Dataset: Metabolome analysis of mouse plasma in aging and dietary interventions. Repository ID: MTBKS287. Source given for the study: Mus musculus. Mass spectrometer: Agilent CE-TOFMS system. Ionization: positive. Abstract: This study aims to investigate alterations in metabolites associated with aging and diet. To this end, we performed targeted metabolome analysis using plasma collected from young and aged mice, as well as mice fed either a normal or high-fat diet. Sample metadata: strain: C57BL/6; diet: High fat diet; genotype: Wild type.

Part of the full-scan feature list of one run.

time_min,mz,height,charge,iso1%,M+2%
24.29,425.213,6.5e3,-,-,-
24.29,66.908,3.4e3,-,-,-
24.30,66.634,4.5e3,-,-,-
24.31,66.625,4.6e3,-,-,-
24.32,165.015,2.4e3,-,-,-
24.33,65.996,9.1e3,-,-,-
24.33,425.220,6.5e3,-,-,-
24.34,67.399,2.3e3,-,-,-
24.37,68.023,4.2e3,-,-,-
24.37,267.228,2.5e3,-,-,-
24.38,83.150,2.8e3,-,-,-
24.38,457.353,2.7e3,-,-,-
24.39,116.996,5.3e3,-,-,-
24.39,137.032,2.3e3,-,-,-
24.42,87.079,2.7e3,-,-,-
24.44,66.230,8.2e3,-,-,-
24.47,164.985,2.5e3,-,-,-
24.47,67.536,2.2e3,-,-,-
24.48,165.063,6.8e3,-,-,-
24.48,66.691,4.0e3,-,-,-
24.49,66.254,7.7e3,-,-,-
24.50,67.295,2.7e3,-,-,-
24.51,66.503,5.2e3,-,-,-
24.51,161.059,3.2e3,-,-,-
24.51,67.021,3.1e3,-,-,-
24.56,153.031,7.4e3,-,-,-
24.56,68.997,5.5e3,-,-,-
24.58,66.616,4.4e3,-,-,-
24.59,107.069,3.8e3,-,-,-
24.59,165.008,2.4e3,-,-,-
24.60,68.017,4.3e3,-,-,-
24.61,68.074,2.8e3,-,-,-
24.62,66.983,3.3e3,-,-,-
24.64,83.149,2.6e3,-,-,-
24.67,377.330,2.9e3,1,42,-
24.67,67.361,2.4e3,-,-,-
24.68,66.220,8.5e3,-,-,-
24.68,135.028,3.4e3,-,-,-
24.68,67.427,2.4e3,-,-,-
24.70,165.015,2.8e3,-,-,-
24.71,223.103,2.3e3,-,-,-
24.72,267.229,2.4e3,-,-,-
24.73,165.059,7.0e3,-,-,-
24.73,162.991,4.7e3,-,-,-
24.73,135.024,3.6e3,-,-,-
24.74,116.996,5.5e3,-,-,-
24.74,84.961,3.2e3,-,-,-
24.74,197.224,2.2e3,-,-,-
24.76,297.239,2.9e3,-,-,-
24.77,97.212,2.4e3,-,-,-
24.79,66.587,4.9e3,-,-,-
24.80,67.026,3.3e3,-,-,-
24.83,68.024,4.4e3,-,-,-
24.83,66.747,3.9e3,-,-,-
24.84,66.860,3.4e3,-,-,-
24.87,66.019,8.8e3,-,-,-
24.87,66.465,5.7e3,-,-,-
24.88,51.106,2.4e3,-,-,-
24.90,66.484,5.4e3,-,-,-
24.90,135.028,4.2e3,-,-,-
24.90,93.053,3.9e3,-,-,-
24.91,65.968,9.1e3,-,-,-
24.91,162.991,4.5e3,-,-,-
24.94,64.020,2.6e3,-,-,-
24.94,164.985,2.5e3,-,-,-
24.94,297.245,2.4e3,-,-,-
24.97,161.054,3.3e3,-,-,-
24.98,66.230,7.9e3,-,-,-
24.99,66.474,5.6e3,-,-,-
25.00,107.072,3.4e3,-,-,-
25.00,67.361,2.5e3,-,-,-
25.01,66.029,8.7e3,-,-,-
25.02,84.962,2.6e3,-,-,-
25.03,267.234,2.4e3,-,-,-
25.04,66.404,6.1e3,-,-,-
25.04,66.757,3.8e3,-,-,-
25.04,135.024,3.6e3,-,-,-
25.06,425.213,6.6e3,-,-,-
25.06,66.813,3.7e3,-,-,-
25.06,67.451,2.4e3,-,-,-
25.06,64.891,2.3e3,-,-,-
25.07,129.029,9.0e3,-,-,-
25.07,83.149,2.6e3,-,-,-
25.08,107.069,4.0e3,-,-,-
25.08,267.228,2.3e3,-,-,-
25.11,135.028,3.2e3,-,-,-
25.11,67.323,2.5e3,-,-,-
25.11,197.229,2.2e3,-,-,-
25.12,203.078,2.5e3,-,-,-
25.14,93.050,3.6e3,-,-,-
25.14,457.353,3.1e3,-,-,-
25.18,129.033,7.4e3,-,-,-
25.19,66.296,6.9e3,-,-,-
25.23,107.069,3.6e3,-,-,-
25.26,116.986,4.0e3,-,-,-
25.26,117.009,2.7e3,-,-,-
25.28,385.291,2.8e3,-,-,-
25.29,68.023,4.0e3,-,-,-
25.30,68.019,4.4e3,-,-,-
25.31,64.019,2.9e3,-,-,-
25.31,97.203,2.3e3,-,-,-
25.32,153.031,6.9e3,-,-,-
25.32,64.980,2.8e3,-,-,-
25.32,267.229,2.3e3,-,-,-
25.33,66.277,7.3e3,-,-,-
25.33,66.752,4.0e3,-,-,-
25.33,107.073,3.5e3,-,-,-
25.33,297.245,2.4e3,-,-,-
25.34,297.239,2.9e3,-,-,-
25.34,197.224,2.6e3,-,-,-
25.34,84.076,2.4e3,-,-,-
25.36,66.253,7.8e3,-,-,-
25.36,66.380,6.2e3,-,-,-
25.36,116.996,5.2e3,-,-,-
25.36,162.996,4.0e3,-,-,-
25.36,135.024,3.6e3,-,-,-
25.36,165.008,2.5e3,-,-,-
25.36,385.299,2.2e3,-,-,-
25.37,68.072,2.6e3,-,-,-
25.38,64.826,2.2e3,-,-,-
25.39,137.032,2.4e3,-,-,-
25.40,83.150,2.6e3,-,-,-
25.40,201.112,2.3e3,-,-,-
25.41,67.021,3.3e3,-,-,-
25.44,67.200,3.0e3,-,-,-
25.46,87.079,2.7e3,-,-,-
25.47,165.015,2.7e3,-,-,-
25.48,153.035,7.0e3,-,-,-
25.48,162.991,4.9e3,-,-,-
25.48,66.898,3.4e3,-,-,-
25.48,135.028,3.2e3,-,-,-
25.49,66.249,7.7e3,-,-,-
25.50,73.064,6.5e3,-,-,-
25.50,69.000,4.8e3,-,-,-
25.50,87.077,2.4e3,-,-,-
25.51,93.050,3.9e3,-,-,-
25.52,116.996,5.3e3,-,-,-
25.53,129.033,7.4e3,-,-,-
25.53,429.320,2.2e3,-,-,-
25.54,66.559,4.9e3,-,-,-
25.54,369.296,4.0e3,-,-,-
25.54,107.073,4.0e3,-,-,-
25.54,67.318,2.7e3,-,-,-
25.56,66.230,8.0e3,-,-,-
25.56,66.531,4.9e3,-,-,-
25.56,67.285,2.5e3,-,-,-
25.57,66.024,8.8e3,-,-,-
25.57,64.980,2.5e3,-,-,-
25.58,67.026,3.2e3,-,-,-
25.59,116.986,4.7e3,-,-,-
25.61,182.033,3.2e3,-,-,-
25.62,267.235,2.3e3,-,-,-
25.63,66.813,3.8e3,-,-,-
25.63,87.080,2.6e3,-,-,-
25.63,197.229,2.3e3,-,-,-
25.64,67.418,2.4e3,-,-,-
25.66,64.923,2.2e3,-,-,-
25.68,64.017,2.9e3,-,-,-
25.68,67.380,2.5e3,-,-,-
25.70,66.479,5.6e3,-,-,-
25.70,68.080,3.0e3,-,-,-
25.71,201.112,2.5e3,-,-,-
25.73,164.985,2.3e3,-,-,-
25.77,66.230,8.1e3,-,-,-
25.77,66.395,5.9e3,-,-,-
25.78,377.330,3.1e3,-,-,-
25.78,68.072,2.8e3,-,-,-
25.79,66.710,4.0e3,-,-,-
25.79,66.926,3.4e3,-,-,-
25.80,93.053,3.2e3,-,-,-
25.80,64.867,2.2e3,-,-,-
25.81,84.961,3.3e3,-,-,-
25.82,135.028,3.5e3,-,-,-
25.83,165.063,7.5e3,-,-,-
25.83,153.035,6.8e3,-,-,-
25.84,117.006,3.0e3,-,-,-
25.84,67.333,2.5e3,-,-,-
25.87,297.239,2.9e3,-,-,-
25.87,51.106,2.4e3,-,-,-
25.88,129.029,8.8e3,-,-,-
25.89,66.681,4.1e3,-,-,-
25.92,66.855,3.6e3,-,-,-
25.92,67.162,3.4e3,-,-,-
25.96,64.923,2.3e3,-,-,-
25.97,66.813,3.6e3,-,-,-
25.99,369.295,4.0e3,-,-,-
25.99,68.023,3.8e3,-,-,-
25.99,135.028,3.2e3,-,-,-
26.00,84.963,3.2e3,-,-,-
26.00,64.019,3.0e3,-,-,-
26.00,195.020,2.2e3,-,-,-
26.01,297.245,2.7e3,-,-,-
26.02,66.230,8.3e3,-,-,-
26.02,197.229,2.3e3,-,-,-
26.03,135.024,3.5e3,-,-,-
26.04,67.025,3.3e3,-,-,-
26.07,83.150,2.6e3,-,-,-
26.09,182.033,3.1e3,-,-,-
26.09,251.073,2.9e3,-,-,-
26.09,68.068,2.7e3,-,-,-
